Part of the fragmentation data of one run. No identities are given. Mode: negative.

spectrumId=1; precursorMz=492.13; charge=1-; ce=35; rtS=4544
mz intensity
445.52 4
454.26 48
455.22 28
456.26 100
END

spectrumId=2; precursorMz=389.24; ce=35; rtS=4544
mz intensity
201.33 7
233.22 7
247.23 6
275.29 11
289.19 6
343.07 21
345.35 4
371.32 100
372.22 20
373.38 13
END

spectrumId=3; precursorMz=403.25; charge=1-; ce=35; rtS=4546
mz intensity
291.30 4
339.28 100
341.04 7
357.23 85
359.77 5
385.16 23
387.60 8
END

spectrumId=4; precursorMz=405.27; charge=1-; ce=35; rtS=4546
mz intensity
311.01 16
329.35 10
343.33 34
361.30 26
389.43 100
END

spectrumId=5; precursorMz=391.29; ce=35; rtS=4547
mz intensity
267.34 5
327.41 25
337.20 4
345.32 100
347.02 8
355.29 8
373.24 30
END

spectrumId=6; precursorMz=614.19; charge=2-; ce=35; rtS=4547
mz intensity
375.26 48
388.62 17
414.63 16
438.41 19
441.73 21
464.30 59
466.58 50
470.29 16
474.87 21
526.15 21
529.36 23
533.35 11
546.46 18
568.16 46
570.04 17
570.93 23
575.50 20
578.29 17
581.26 35
585.47 16
595.96 13
596.68 18
598.94 62
604.76 100
606.35 11
613.92 23
632.64 14
1164.42 24
END

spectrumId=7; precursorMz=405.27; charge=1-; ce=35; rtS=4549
mz intensity
310.99 12
329.37 12
343.35 33
361.13 28
389.40 100
END

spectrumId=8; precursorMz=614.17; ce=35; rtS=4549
mz intensity
257.22 14
274.89 20
332.81 18
351.09 13
358.42 10
458.01 12
482.78 41
518.42 55
537.08 13
539.33 69
549.44 15
550.45 9
559.67 36
568.27 59
570.32 35
576.11 12
583.20 30
586.07 13
595.98 30
596.79 100
614.51 50
END

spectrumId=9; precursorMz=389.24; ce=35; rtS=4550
mz intensity
213.37 7
233.13 9
247.22 7
261.24 6
275.24 8
289.25 6
292.96 5
303.18 4
343.19 19
353.25 9
355.49 5
370.77 7
371.42 100
372.43 8
373.17 12
END

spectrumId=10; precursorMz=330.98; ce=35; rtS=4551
mz intensity
181.08 5
235.09 7
285.04 16
312.53 16
313.26 100
END

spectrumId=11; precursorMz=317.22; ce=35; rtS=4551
mz intensity
299.27 100
END

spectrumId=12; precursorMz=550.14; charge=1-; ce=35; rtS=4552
mz intensity
203.96 5
221.78 83
399.39 6
456.19 100
506.15 18
507.28 26
508.22 7
514.31 30
515.74 4
516.36 11
534.69 5
END

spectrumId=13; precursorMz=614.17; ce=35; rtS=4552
mz intensity
251.05 15
399.73 9
407.33 11
449.17 47
456.95 18
470.02 31
499.41 13
502.25 13
511.24 21
529.41 7
552.30 22
558.83 16
567.67 100
568.77 42
572.83 17
576.30 11
578.32 43
584.76 9
595.30 78
596.46 23
597.18 66
END

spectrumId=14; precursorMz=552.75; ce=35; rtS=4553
mz intensity
203.91 25
219.98 14
221.84 100
222.97 9
421.25 12
456.21 82
457.37 28
463.31 5
508.34 8
514.15 13
516.02 51
525.25 6
534.01 29
535.27 7
END

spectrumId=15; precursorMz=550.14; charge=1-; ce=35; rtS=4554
mz intensity
201.79 27
219.87 61
257.00 4
299.05 5
369.28 6
377.16 7
434.26 5
440.17 5
454.24 100
482.66 4
504.13 7
514.21 30
531.56 10
532.68 10
533.41 5
END

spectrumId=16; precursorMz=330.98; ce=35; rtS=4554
mz intensity
234.94 5
285.10 18
312.32 5
313.28 100
314.07 5
END

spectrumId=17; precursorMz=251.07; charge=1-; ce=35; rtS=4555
mz intensity
110.99 84
150.20 54
167.18 100
180.11 48
181.98 31
183.22 24
188.33 59
195.33 22
207.21 30
208.00 73
209.08 81
216.95 26
224.08 13
END

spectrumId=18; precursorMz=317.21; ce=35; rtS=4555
mz intensity
299.26 100
END

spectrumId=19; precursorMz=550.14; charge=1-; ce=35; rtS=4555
mz intensity
168.94 5
202.87 4
203.93 28
219.99 6
220.97 4
221.90 100
410.24 6
415.58 12
454.25 6
455.52 19
456.30 97
462.05 5
477.39 5
494.93 10
496.95 12
506.17 29
507.16 6
508.31 11
514.40 35
515.87 30
516.53 23
521.89 12
524.63 5
533.80 28
534.60 7
END

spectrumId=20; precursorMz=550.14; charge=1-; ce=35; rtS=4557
mz intensity
201.90 41
219.77 77
370.05 6
454.28 100
514.25 30
523.07 10
531.22 9
532.11 7
END

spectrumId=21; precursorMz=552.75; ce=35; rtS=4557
mz intensity
203.83 8
219.72 4
221.92 52
454.24 6
455.30 5
456.28 100
457.33 18
467.55 4
506.33 7
508.50 5
514.20 11
515.21 10
516.35 5
517.20 5
534.20 14
END

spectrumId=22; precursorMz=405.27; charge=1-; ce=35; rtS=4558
mz intensity
293.08 10
310.94 30
341.41 6
342.51 30
360.19 100
370.41 4
387.11 5
388.27 8
388.97 12
397.38 5
END

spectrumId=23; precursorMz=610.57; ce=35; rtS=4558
mz intensity
249.12 9
261.41 31
262.09 56
301.89 15
312.72 12
463.09 20
465.36 84
467.13 9
514.08 100
520.28 24
535.87 72
543.43 6
547.13 17
554.93 13
563.93 7
566.43 12
572.39 39
574.24 47
575.23 41
591.76 59
592.61 34
593.39 22
594.11 69
596.46 21
END

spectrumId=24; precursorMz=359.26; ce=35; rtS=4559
mz intensity
341.36 100
END

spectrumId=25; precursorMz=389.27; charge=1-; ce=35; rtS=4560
mz intensity
233.17 7
247.33 6
261.21 11
287.28 5
303.33 6
343.22 7
345.56 8
371.24 100
372.22 18
373.35 10
END

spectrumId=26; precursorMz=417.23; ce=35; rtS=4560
mz intensity
203.03 17
217.24 8
227.23 4
259.07 11
273.48 5
292.37 6
298.92 8
299.53 8
315.16 8
331.16 17
333.12 9
344.11 8
353.15 81
354.03 8
355.45 25
360.32 7
368.98 11
371.07 100
371.68 5
372.92 53
373.73 5
379.39 15
381.22 35
391.35 4
399.07 74
399.75 10
401.57 4
409.41 7
END

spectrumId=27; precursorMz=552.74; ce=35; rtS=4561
mz intensity
168.77 5
203.93 16
219.80 8
221.93 100
223.00 4
454.59 6
456.22 96
457.28 13
478.40 5
480.26 8
506.16 18
507.11 13
508.55 7
514.35 24
515.74 10
516.44 12
534.14 7
542.70 4
552.45 7
END

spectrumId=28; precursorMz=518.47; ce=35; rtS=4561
mz intensity
201.83 4
446.26 14
449.83 9
453.10 6
455.22 5
464.29 4
467.19 4
472.26 6
475.17 5
480.21 14
481.21 9
482.27 100
483.32 23
500.31 10
501.62 15
503.54 14
509.16 5
END

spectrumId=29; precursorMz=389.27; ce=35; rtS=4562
mz intensity
171.17 7
219.13 4
229.40 5
233.17 4
261.35 6
275.25 9
289.03 8
315.24 4
325.43 5
343.40 16
353.30 5
357.34 5
371.35 100
372.43 15
373.38 11
END

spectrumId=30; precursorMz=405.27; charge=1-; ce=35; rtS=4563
mz intensity
293.06 6
310.90 28
342.32 39
359.52 10
360.22 100
371.28 5
388.37 10
389.06 6
END

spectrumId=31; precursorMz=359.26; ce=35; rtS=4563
mz intensity
340.10 4
341.31 100
343.44 7
END

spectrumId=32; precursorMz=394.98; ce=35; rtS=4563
mz intensity
323.37 4
327.11 6
331.08 100
349.21 7
350.41 5
351.13 5
376.55 6
377.34 6
END

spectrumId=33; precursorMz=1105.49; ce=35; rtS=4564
mz intensity
644.20 24
1043.24 18
1086.33 100
1087.18 43
1089.63 24
1090.40 32
1105.68 17
END

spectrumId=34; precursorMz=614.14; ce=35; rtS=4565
mz intensity
208.97 7
251.45 8
291.17 6
317.31 12
353.44 8
411.81 21
443.27 7
456.26 28
470.15 17
482.06 12
516.17 4
517.58 22
518.57 26
530.97 20
545.49 6
557.05 5
558.05 24
568.20 77
572.45 22
578.24 26
581.86 28
591.22 100
595.44 33
596.56 35
604.71 9
END

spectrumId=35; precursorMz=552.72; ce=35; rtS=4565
mz intensity
203.98 19
221.10 11
221.93 100
241.11 8
253.10 5
337.13 4
412.41 5
455.06 14
456.31 100
457.33 16
466.30 5
469.60 6
484.03 5
506.18 39
507.28 25
508.31 6
513.14 6
514.19 7
515.14 15
516.19 8
517.42 5
534.20 13
535.46 23
END

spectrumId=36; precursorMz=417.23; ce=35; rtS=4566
mz intensity
182.96 5
185.29 4
201.05 4
217.17 10
255.30 5
277.08 8
287.44 7
289.06 8
299.17 17
319.07 4
327.27 7
337.41 6
353.41 44
357.38 5
371.05 72
373.20 13
374.94 14
381.53 5
383.39 5
387.14 10
389.46 5
399.34 100
401.39 4
END

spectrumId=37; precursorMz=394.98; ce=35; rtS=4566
mz intensity
326.90 4
331.10 100
351.05 7
377.20 8
END

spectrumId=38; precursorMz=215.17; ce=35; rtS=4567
mz intensity
93.11 7
94.79 7
113.14 5
142.10 7
142.99 6
147.12 16
168.21 6
169.31 30
171.03 31
178.89 13
185.22 6
187.13 19
197.13 100
199.20 13
215.28 10
END

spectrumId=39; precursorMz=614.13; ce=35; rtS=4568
mz intensity
221.27 24
412.64 9
456.52 5
457.92 19
462.28 9
488.74 17
516.46 15
529.22 13
553.02 22
560.27 22
567.32 11
568.32 37
569.39 10
570.31 36
584.33 72
586.15 6
594.17 14
596.13 100
597.05 14
598.56 8
599.49 18
611.30 14
END

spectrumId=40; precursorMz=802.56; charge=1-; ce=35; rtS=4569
mz intensity
720.23 5
742.66 100
756.57 15
758.73 4
END

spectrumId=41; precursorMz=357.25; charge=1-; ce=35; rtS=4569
mz intensity
229.01 7
243.16 5
271.24 6
297.09 4
299.36 7
310.99 6
315.45 5
323.36 11
339.30 100
341.34 8
END

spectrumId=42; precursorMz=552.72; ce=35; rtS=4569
mz intensity
201.88 7
203.92 19
220.76 5
221.84 72
425.20 5
432.19 4
454.36 6
456.31 100
457.25 35
469.12 5
484.26 5
490.45 6
506.19 7
507.12 13
507.93 6
508.90 4
514.22 20
515.25 13
516.33 24
517.44 4
534.30 6
END

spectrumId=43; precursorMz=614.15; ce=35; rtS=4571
mz intensity
263.95 19
329.92 16
343.00 7
361.05 7
377.17 38
406.99 11
432.61 8
438.81 9
456.43 24
460.64 19
505.97 28
525.32 48
529.18 17
555.58 70
568.35 100
569.51 54
570.55 24
575.05 11
591.37 45
595.88 65
596.91 12
614.10 16
END

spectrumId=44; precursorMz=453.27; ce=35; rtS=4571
mz intensity
407.38 100
434.94 8
END

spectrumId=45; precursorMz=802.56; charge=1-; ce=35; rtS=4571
mz intensity
456.06 4
716.61 5
717.36 20
736.02 5
739.21 6
742.44 100
756.73 15
763.62 4
766.29 7
802.80 4
END

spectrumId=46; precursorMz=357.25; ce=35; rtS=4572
mz intensity
257.12 4
299.40 4
323.21 12
339.28 100
341.41 19
END

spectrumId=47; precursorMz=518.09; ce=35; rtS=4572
mz intensity
444.49 4
446.24 9
454.49 8
455.31 17
473.65 4
474.28 4
481.65 8
482.28 100
499.37 7
500.35 8
501.46 8
END

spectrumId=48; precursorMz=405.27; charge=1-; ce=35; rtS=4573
mz intensity
341.37 27
359.28 100
387.42 8
END

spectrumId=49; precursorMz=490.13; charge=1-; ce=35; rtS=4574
mz intensity
444.27 5
454.23 100
END

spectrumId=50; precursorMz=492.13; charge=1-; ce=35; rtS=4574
mz intensity
445.48 8
446.31 6
454.19 59
455.43 44
456.26 100
END

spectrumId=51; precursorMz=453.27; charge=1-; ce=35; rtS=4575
mz intensity
407.36 100
435.18 8
END

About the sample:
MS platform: LTQ-FT (Thermo Fisher Scientific)
Run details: blank or medium control
Study: LC-MS analysis of parsley
